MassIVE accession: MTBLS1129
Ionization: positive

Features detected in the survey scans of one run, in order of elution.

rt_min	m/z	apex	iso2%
10.19	236.070	4.8e3	-
10.22	185.116	5.3e3	-
10.24	808.580	6.4e3	-
10.24	532.386	5.6e3	-
10.26	149.082	4.4e3	-
10.37	236.070	5.2e3	-
10.41	229.142	7.1e3	-
10.42	236.073	5.2e3	-
10.50	150.102	5.2e3	-
10.50	216.919	2.1e4	-
10.50	370.356	1.6e4	-
10.50	393.214	8.7e3	-
10.50	312.328	8.3e3	-
10.50	167.995	6.3e3	-
10.50	280.097	4.8e3	-
10.51	111.091	1.1e4	-
10.51	138.102	7.7e3	-
10.52	97.075	7.0e3	-
10.56	102.127	2.2e4	-
10.57	185.114	8.7e3	-
10.57	229.139	8.1e3	-
10.57	254.138	5.0e3	-
10.57	437.188	4.7e3	-
10.58	147.103	3.1e4	-
10.58	149.931	1.2e4	-
10.58	121.966	1.1e4	-
10.58	301.076	6.4e3	-
10.58	326.875	5.1e3	-
10.58	625.392	4.0e4	6
10.58	405.261	3.9e4	-
10.58	158.964	2.3e4	-
10.58	669.417	2.2e4	-
10.58	106.059	2.2e4	-
10.58	361.235	1.7e4	-
10.58	359.240	1.4e4	-
10.58	713.443	1.1e4	-
10.58	218.151	6.3e3	-
10.58	425.214	6.0e3	-
10.58	189.113	5.9e3	-
10.58	254.141	4.9e3	-
10.58	441.296	4.7e3	-
10.58	204.122	4.7e3	-
10.58	488.356	4.0e3	-
10.59	165.112	3.0e4	-
10.59	217.104	1.3e4	-
10.59	148.086	1.1e4	-
10.59	576.409	7.2e3	-
10.59	532.385	7.1e3	-
10.59	110.071	5.9e3	-
10.59	207.124	4.5e3	-
10.59	664.467	4.3e3	-
10.59	162.102	4.2e3	-
10.59	783.072	3.8e4	-
10.59	822.529	3.6e4	-
10.59	828.546	3.2e4	-
10.59	261.130	2.9e4	-
10.59	305.156	2.7e4	-
10.59	820.511	2.3e4	-
10.59	393.208	1.4e4	-
10.59	854.566	1.4e4	-
10.59	437.232	1.2e4	-
10.59	524.274	1.0e4	-
10.59	291.888	8.8e3	-
10.59	309.088	6.7e3	-
10.60	912.517	2.4e4	-
10.60	830.561	1.6e4	-
10.60	797.514	1.4e4	-
10.60	816.584	1.4e4	-
10.60	896.544	1.3e4	-
10.60	818.589	1.3e4	-
10.60	860.613	1.1e4	-
10.60	667.487	9.6e3	-
10.60	784.863	8.5e3	-
10.60	780.058	4.0e4	-
10.60	761.082	4.0e4	-
10.60	474.833	3.4e4	-
10.60	779.052	3.4e4	-
10.60	232.927	2.8e4	-
10.60	198.939	2.7e4	-
10.60	842.521	2.5e4	-
10.60	786.882	2.5e4	-
10.60	836.607	2.4e4	-
10.60	791.558	2.4e4	-
10.60	764.547	2.3e4	-
10.60	750.041	2.3e4	-
10.60	764.057	2.2e4	-
10.60	870.546	1.7e4	-
10.60	494.810	1.6e4	-
10.60	767.548	1.5e4	-
10.60	385.901	1.5e4	-
10.60	404.788	1.4e4	-
10.60	425.783	1.3e4	-
10.60	772.059	1.2e4	-
10.60	257.939	1.2e4	-
10.60	456.760	1.1e4	-
10.60	806.084	1.1e4	-
10.60	805.076	1.1e4	-
10.60	786.068	1.0e4	-
10.60	346.259	9.6e3	-
10.60	216.950	9.0e3	-
10.60	363.272	8.5e3	-
10.60	223.987	8.0e3	-
10.60	490.811	7.7e3	-
10.60	738.526	7.5e3	-
10.60	399.977	7.0e3	-
10.60	894.537	6.1e3	-
10.60	866.510	4.5e3	-
10.60	544.339	4.0e3	-
10.61	718.572	4.0e4	70
10.61	321.210	3.9e4	-
10.61	770.607	3.9e4	-
10.61	745.594	3.6e4	-
10.61	380.269	3.3e4	-
10.61	603.533	3.3e4	-
10.61	392.778	3.0e4	-
10.61	776.555	2.9e4	-
10.61	381.741	2.8e4	-
10.61	424.777	2.7e4	-
10.61	463.740	2.5e4	-
10.61	426.318	2.4e4	-
10.61	386.762	2.4e4	-
10.61	502.326	2.3e4	-
10.61	773.612	2.2e4	-
10.61	689.558	2.2e4	-
10.61	700.525	2.0e4	-
10.61	476.313	1.9e4	-
10.61	383.787	1.7e4	-
10.61	410.760	1.7e4	-
10.61	405.785	1.6e4	-
10.61	364.257	1.6e4	-
10.61	594.483	1.6e4	-
10.61	390.777	1.6e4	-
10.61	339.219	1.5e4	-
10.61	477.758	1.5e4	-
10.61	362.760	1.4e4	-
10.61	336.219	1.4e4	-
10.61	838.633	1.4e4	-
10.61	736.586	1.4e4	-
10.61	395.758	1.4e4	-
10.61	794.072	1.2e4	-
10.61	759.046	1.2e4	-
10.61	361.271	1.2e4	-
10.61	716.516	1.2e4	-
10.61	394.749	1.1e4	-
10.61	373.267	1.1e4	-
10.61	797.624	1.1e4	-
10.61	385.283	9.8e3	-
10.61	143.979	9.7e3	-
10.61	331.842	9.5e3	-
10.61	369.745	8.8e3	-
10.61	360.219	8.7e3	-
10.61	802.516	8.6e3	-
10.61	461.803	8.4e3	-
10.61	497.196	7.7e3	-
10.61	788.039	7.5e3	-
10.61	397.754	7.5e3	-
10.61	386.256	7.2e3	-
10.61	360.848	6.7e3	-
10.61	450.297	6.6e3	-
10.61	345.208	6.5e3	-
10.61	822.639	6.1e3	-
10.61	800.518	5.9e3	-
10.61	599.503	5.6e3	-
10.61	856.573	5.2e3	-
10.61	303.217	5.2e3	-
10.61	450.740	4.7e3	-
10.61	445.822	4.6e3	-
10.61	480.721	4.2e3	-
10.61	343.286	3.8e4	-
10.61	577.518	2.5e4	-
10.61	627.533	2.3e4	-
10.61	247.891	2.1e4	-
10.61	421.226	1.8e4	-
10.61	575.506	1.5e4	-
10.61	472.731	1.4e4	-
10.61	347.818	1.2e4	-
10.61	601.516	1.2e4	-
10.61	408.772	1.2e4	-
10.61	242.913	1.1e4	-
10.61	605.547	1.0e4	-
10.61	401.764	9.5e3	-
10.61	370.249	9.0e3	-
10.61	492.346	7.6e3	-
10.61	583.506	7.4e3	-
10.61	526.297	6.3e3	-
10.61	860.503	5.6e3	-
10.61	416.791	5.2e3	-
10.62	407.759	2.6e4	-
10.62	379.251	2.2e4	-
10.62	100.956	1.5e4	-
10.62	575.497	1.2e4	-
10.62	299.891	9.0e3	-
10.62	625.512	6.8e3	-
10.62	378.208	6.5e3	-
10.62	702.538	5.9e3	-
10.62	429.727	4.9e3	-
10.62	98.961	3.8e4	-
10.62	165.985	3.2e4	-
10.62	406.746	1.1e4	-
10.62	167.986	8.2e3	-
10.62	629.553	5.3e3	-
10.63	943.397	2.8e4	77
10.63	163.989	2.2e4	-
10.63	124.956	1.7e4	-
10.63	941.393	1.1e4	-
10.63	969.415	9.6e3	-
10.63	299.887	9.0e3	-
10.63	173.928	5.1e3	-
10.63	327.199	5.1e3	-
10.63	241.884	2.9e4	-
10.63	225.911	2.4e4	-
10.63	124.958	1.6e4	-
10.63	238.943	9.5e3	-
10.63	91.505	8.5e3	-
10.63	197.916	7.7e3	-
10.63	117.958	5.9e3	-
10.63	243.919	5.8e3	-
10.63	108.961	5.4e3	-
10.63	213.887	4.8e3	-
10.64	131.928	2.8e4	-
10.64	174.954	2.2e4	-
10.64	90.507	2.2e4	-
10.64	369.351	2.0e4	-
10.64	247.167	1.8e4	-
10.64	115.963	1.4e4	-
10.64	133.928	1.1e4	-
10.64	126.969	1.0e4	-
10.64	163.097	8.5e3	-
10.64	186.954	8.4e3	-
10.64	99.512	7.9e3	-
10.64	303.882	7.4e3	-
10.64	231.907	7.1e3	-
10.64	261.888	7.0e3	-
10.64	156.985	6.6e3	-
10.64	127.968	6.4e3	-
10.64	149.082	6.3e3	-
10.64	101.951	5.1e3	-
10.64	245.914	4.7e3	-
10.64	189.113	4.6e3	-
10.64	69.995	4.0e3	-
10.64	142.976	3.7e4	-
10.64	125.082	1.2e4	-
10.64	279.092	7.1e3	-
10.64	266.935	5.0e3	-
10.64	201.974	4.9e3	-
10.64	209.938	4.2e3	-
10.65	111.983	1.8e4	-
10.65	258.887	1.2e4	-
10.65	165.112	8.2e3	-
10.65	127.966	6.6e3	-
10.65	148.086	5.7e3	-
10.65	262.915	4.1e3	-
10.66	68.993	1.1e4	-
10.66	278.891	9.7e3	-
10.66	89.507	3.9e4	-
10.67	169.977	3.1e4	-
10.67	81.520	2.7e4	-
10.67	118.064	1.2e4	-
10.67	61.007	9.2e3	-
10.67	98.512	7.9e3	-
10.68	231.904	6.2e3	-
10.68	265.900	4.3e3	-
10.68	257.979	4.0e3	-
10.68	184.984	4.0e3	-
10.68	136.463	4.0e3	-
10.68	275.888	1.3e4	-
10.68	149.956	5.5e3	-
10.68	215.924	4.7e3	-
10.68	223.990	4.6e3	-
10.68	189.961	4.2e3	-
10.69	112.956	2.1e4	-
10.69	176.971	7.4e3	-
10.69	156.041	6.7e3	-
10.69	219.899	2.6e4	-
10.69	392.815	9.7e3	-
10.69	244.946	4.7e3	-
10.69	154.004	4.4e3	-
10.70	297.875	8.6e3	-
10.70	82.014	6.9e3	-
10.70	256.951	4.0e3	-
10.70	167.013	2.3e4	-
10.70	272.933	7.7e3	-
10.70	73.532	4.6e3	-
10.70	325.871	3.9e3	-
10.71	123.040	1.5e4	-
10.71	236.939	9.8e3	-
10.71	237.907	6.3e3	-
10.71	56.966	4.2e3	-
10.71	151.035	6.3e3	-
10.72	171.992	1.3e4	-
10.72	167.548	4.1e3	-
10.73	237.910	5.4e3	-
10.74	131.969	8.0e3	-
10.74	148.976	5.7e3	-
10.74	168.023	4.1e3	-
10.74	208.943	2.6e4	-
10.74	185.113	5.3e3	-
10.79	302.926	6.7e3	-
10.81	276.899	6.9e3	-
10.81	261.898	5.1e3	-
10.82	218.974	1.3e4	-
10.82	234.943	4.9e3	-
10.89	307.905	5.2e3	-
10.89	115.978	4.7e3	-
10.90	318.898	8.3e3	-
10.91	276.895	8.8e3	-
10.91	236.942	7.8e3	-
10.92	234.946	7.4e3	-
10.92	166.469	4.3e3	-
10.93	111.969	1.1e4	-
10.94	261.898	4.4e3	-
10.94	236.939	7.3e3	-
10.94	145.956	5.2e3	-
10.95	323.878	5.1e3	-
10.95	277.867	4.1e3	-
10.96	155.990	4.5e3	-
10.96	295.881	4.1e3	-
10.96	259.895	8.8e3	-
10.96	334.870	5.9e3	-
10.99	236.942	6.7e3	-
11.00	336.909	3.9e3	-
11.00	88.953	2.1e4	-
11.00	198.941	1.5e4	-
11.00	131.085	9.5e3	-
11.00	77.039	9.1e3	-
11.00	88.022	8.8e3	-
11.00	100.111	8.0e3	-
11.00	350.836	8.0e3	-
11.00	280.097	7.0e3	-
11.00	229.143	4.7e3	-
11.00	187.927	4.1e3	-
11.01	287.888	1.8e4	-
11.01	200.995	1.2e4	-
11.02	248.900	4.5e3	-
11.04	261.895	4.1e3	-
11.05	261.898	4.7e3	-
11.06	219.899	5.0e3	-
11.08	218.974	7.5e3	-
11.11	97.968	1.7e4	-
11.11	219.896	4.7e3	-
11.11	355.042	4.3e3	-
11.14	305.900	4.6e3	-
11.16	155.977	4.3e3	-
11.16	232.927	4.1e3	-
11.17	165.047	3.9e3	-
11.19	260.925	3.9e3	-
11.20	219.899	4.8e3	-
11.22	142.969	1.0e4	-
11.22	318.897	4.0e3	-
11.24	248.900	4.0e3	-
11.27	276.895	4.2e3	-
11.31	218.977	5.0e3	-
11.36	273.951	1.1e4	-
11.37	257.979	4.0e3	-
11.38	236.073	3.0e4	-
11.39	219.899	4.8e3	-
11.42	257.975	4.0e3	-
11.43	219.899	4.2e3	-
11.50	316.054	3.1e4	-
11.50	77.038	1.4e4	-
11.50	198.940	1.3e4	-
11.50	188.920	9.5e3	-
11.50	100.111	8.4e3	-
11.50	350.834	7.2e3	-
11.50	368.848	5.4e3	-
11.51	273.951	1.2e4	-
11.51	165.047	5.0e3	-
11.51	218.974	4.9e3	-
11.52	236.070	3.3e4	-
11.54	236.939	5.7e3	-
11.55	220.023	4.0e3	-
11.58	279.092	4.6e3	-
11.59	236.070	3.4e4	-
11.59	220.166	4.0e3	-
11.60	218.977	4.5e3	-
11.62	236.073	3.3e4	-
11.62	257.979	4.7e3	-
11.63	255.945	8.4e3	-
11.64	257.975	4.6e3	-
11.65	220.026	4.2e3	-
11.70	279.096	4.8e3	-
11.73	255.945	7.6e3	-
11.78	236.939	5.6e3	-
11.79	231.907	4.0e3	-
11.81	236.070	3.5e4	-
11.81	255.942	7.7e3	-
11.85	255.945	7.4e3	-
11.90	255.942	7.5e3	-
11.91	236.942	4.9e3	-
11.96	158.027	2.7e4	-
